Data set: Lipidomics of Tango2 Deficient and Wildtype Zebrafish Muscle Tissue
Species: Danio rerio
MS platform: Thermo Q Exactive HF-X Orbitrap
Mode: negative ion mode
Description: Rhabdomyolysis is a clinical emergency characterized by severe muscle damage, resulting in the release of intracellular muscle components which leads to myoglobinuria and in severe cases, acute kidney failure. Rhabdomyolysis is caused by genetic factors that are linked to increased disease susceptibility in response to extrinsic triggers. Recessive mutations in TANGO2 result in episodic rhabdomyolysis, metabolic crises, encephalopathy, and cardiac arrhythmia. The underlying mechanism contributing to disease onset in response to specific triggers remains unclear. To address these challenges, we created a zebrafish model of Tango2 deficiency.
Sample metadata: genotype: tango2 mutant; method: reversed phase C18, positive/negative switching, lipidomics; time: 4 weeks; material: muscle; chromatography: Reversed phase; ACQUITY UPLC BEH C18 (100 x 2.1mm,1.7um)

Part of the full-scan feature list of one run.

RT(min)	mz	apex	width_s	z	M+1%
5.54	367.034	2.4e5	30	-	-
5.54	209.834	2.3e5	42	-	-
5.59	217.865	2.7e5	48	-	-
5.59	1466.974	2.7e5	32	-	-
5.61	481.203	5.4e5	6	-	-
5.61	432.124	3.7e5	37	-	-
5.61	861.056	2.4e5	21	-	-
5.64	205.839	5.5e5	53	-	-
5.64	261.892	5.3e5	43	-	-
5.64	823.075	3.2e5	23	-	-
5.64	861.615	3.0e5	27	-	-
5.64	319.817	2.1e5	27	-	-
5.66	301.675	4.5e5	13	-	-
5.68	463.289	3.5e5	14	-	-
5.68	299.919	1.9e5	9	-	-
5.71	207.836	6.9e5	49	-	-
5.73	496.103	2.8e5	48	-	-
5.73	332.113	2.1e5	23	-	-
5.75	358.994	1.7e5	11	-	-
5.78	266.986	2.2e5	27	-	-
5.78	203.832	2.0e5	13	-	-
5.80	217.850	2.7e5	14	-	-
5.80	405.016	2.4e5	44	-	-
5.80	324.990	2.1e5	17	-	-
5.80	373.010	1.7e5	13	-	-
5.80	315.007	1.5e5	11	-	-
5.83	914.596	3.7e5	16	-	-
5.83	669.460	3.1e5	52	-	-
5.83	501.016	2.9e5	10	-	-
5.83	440.997	2.4e5	23	-	-
5.83	264.991	2.0e5	31	-	-
5.83	425.022	1.6e5	7	-	-
5.85	381.338	4.5e5	14	-	-
5.85	383.103	3.6e5	13	-	-
5.85	397.124	3.1e5	11	-	-
5.85	385.010	2.7e5	10	-	-
5.87	862.609	1.1e6	30	-	-
5.87	395.125	6.4e5	13	-	-
5.87	497.422	4.2e5	22	-	-
5.87	463.416	3.3e5	17	-	-
5.87	594.397	2.8e5	9	-	-
5.87	395.354	2.6e5	22	-	-
5.90	218.938	8.2e5	44	-	-
5.90	863.555	7.5e5	30	-	-
5.90	476.086	6.9e5	16	-	-
5.90	381.232	3.6e5	19	-	-
5.90	584.228	3.2e5	20	-	-
5.90	1136.244	3.0e5	7	-	-
5.90	283.000	2.5e5	14	-	-
5.90	425.258	2.2e5	10	-	-
5.92	426.104	1.2e6	13	-	-
5.92	479.412	1.0e6	17	1	38
5.92	863.504	7.8e5	30	-	-
5.92	374.133	7.4e5	13	1	32
5.92	221.889	5.3e5	20	-	-
5.92	478.084	4.7e5	16	-	-
5.92	446.161	4.3e5	11	-	-
5.92	301.689	4.1e5	17	-	-
5.92	442.152	3.7e5	10	-	-
5.92	495.443	3.2e5	16	-	-
5.92	586.225	2.2e5	16	-	-
5.94	401.124	1.1e6	13	-	-
5.94	309.175	1.1e6	19	-	-
5.94	399.123	8.9e5	13	-	-
5.94	353.201	8.6e5	14	-	-
5.94	311.169	8.5e5	20	-	-
5.94	428.101	8.0e5	11	-	-
5.94	398.124	7.5e5	13	-	-
5.94	414.080	6.7e5	13	-	-
5.94	725.644	6.6e5	17	1	67
5.94	440.156	6.4e5	14	-	-
5.94	381.106	5.3e5	14	-	-
5.94	403.126	4.7e5	11	-	-
5.94	736.587	3.9e5	38	-	-
5.94	715.614	3.2e5	10	-	-
5.94	430.114	2.9e5	7	-	-
5.94	537.454	2.9e5	13	-	-
5.94	441.253	2.8e5	39	-	-
5.94	523.438	2.6e5	13	-	-
5.94	409.369	2.3e5	11	-	-
5.94	699.606	1.9e5	13	-	-
5.97	473.284	1.2e6	21	1	36
5.97	381.175	1.1e6	13	-	-
5.97	255.233	1.1e6	14	-	-
5.97	400.125	6.1e5	13	-	-
5.97	481.427	6.0e5	17	-	-
5.97	339.163	5.6e5	11	-	-
5.97	337.206	4.9e5	23	-	-
5.97	521.459	3.8e5	11	-	-
5.97	861.054	3.0e5	10	-	-
5.97	523.475	2.6e5	12	-	-
5.97	458.130	1.6e5	10	-	-
5.99	493.427	7.6e5	23	1	42
5.99	219.892	5.1e5	19	-	-
5.99	321.211	3.9e5	23	-	-
5.99	763.609	2.8e5	21	-	-
5.99	216.989	2.6e5	14	-	-
5.99	228.990	1.7e5	13	-	-
5.99	368.998	1.6e5	10	-	-
6.02	281.249	6.7e5	16	-	-
